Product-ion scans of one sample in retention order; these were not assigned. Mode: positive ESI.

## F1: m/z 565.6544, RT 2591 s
**>30%** 287.103 / 425.188
**10-30%** 243.108 / 271.134 / 331.173 / 426.159 / 465.270 / 466.261
**<10%** 213.018 / 215.049 / 227.107 / 244.110 / 259.133 / 272.186 / 288.174 / 303.135 / 361.169 / 427.163

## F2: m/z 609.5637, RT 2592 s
**>30%** 331.174 / 469.211 / 509.250
**10-30%** 243.099 / 271.107 / 287.133 / 303.164 / 315.152 / 347.195 / 375.251 / 470.205
**<10%** 215.046 / 227.160 / 257.128 / 258.990 / 332.165 / 510.270 / 523.275

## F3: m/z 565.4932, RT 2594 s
**>30%** 287.104 / 425.194 / 465.209
**10-30%** 215.058 / 243.077 / 271.142 / 303.121 / 331.195 / 426.227 / 466.208
**<10%** 200.071 / 213.026 / 227.058 / 229.131 / 288.109 / 332.146 / 479.235 / 547.406

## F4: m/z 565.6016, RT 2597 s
**>30%** 287.105 / 425.186 / 465.231
**10-30%** 227.070 / 243.049 / 271.099 / 303.118 / 331.182 / 426.201 / 466.257
**<10%** 213.006 / 215.056 / 229.067 / 259.027 / 272.073 / 288.168 / 332.172 / 363.179

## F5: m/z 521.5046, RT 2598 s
**>30%** 381.173
**10-30%** 243.068 / 382.210 / 421.199
**<10%** 215.046 / 227.151 / 259.056 / 287.116 / 317.080 / 422.145

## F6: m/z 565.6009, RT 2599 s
**>30%** 287.120 / 425.209 / 465.243
**10-30%** 227.082 / 243.051 / 271.100 / 303.145 / 426.171 / 466.213
**<10%** 213.077 / 215.043 / 259.119 / 288.058 / 331.147

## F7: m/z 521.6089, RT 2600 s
**>30%** 381.185
**10-30%** 243.090 / 382.136 / 421.176
**<10%** 227.164 / 259.132 / 287.082

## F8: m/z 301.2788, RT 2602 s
**>30%** 245.091

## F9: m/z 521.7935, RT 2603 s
**>30%** 381.170
**10-30%** 243.056 / 382.147 / 421.197
**<10%** 215.041 / 227.082 / 259.072 / 287.150

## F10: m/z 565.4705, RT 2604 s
**>30%** 287.100 / 425.205 / 465.226
**10-30%** 271.151 / 303.102 / 331.168 / 426.180
**<10%** 215.038 / 243.038 / 288.161 / 466.159

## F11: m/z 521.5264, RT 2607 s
**>30%** 381.155
**10-30%** 243.062 / 382.204 / 421.238
**<10%** 215.072 / 227.109 / 259.076 / 287.134 / 298.327

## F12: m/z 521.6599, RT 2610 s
**>30%** 381.155
**10-30%** 243.108 / 259.043 / 287.111 / 382.143 / 421.227
**<10%** 215.013 / 227.060 / 270.325 / 298.306 / 422.162 / 435.163

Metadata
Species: Salinispora
Acquired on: amaZon X
Preparation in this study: Crude extracts of Salinispora cultures analysed by LC-MS/MS in positive mode on an amaZon X ion-trap instrument.
This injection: material: crude extract of culture; method: positive mode, amaZon X ion trap
Title: Salinispora species from Brazil
Tags: Salinispora, saliniketal
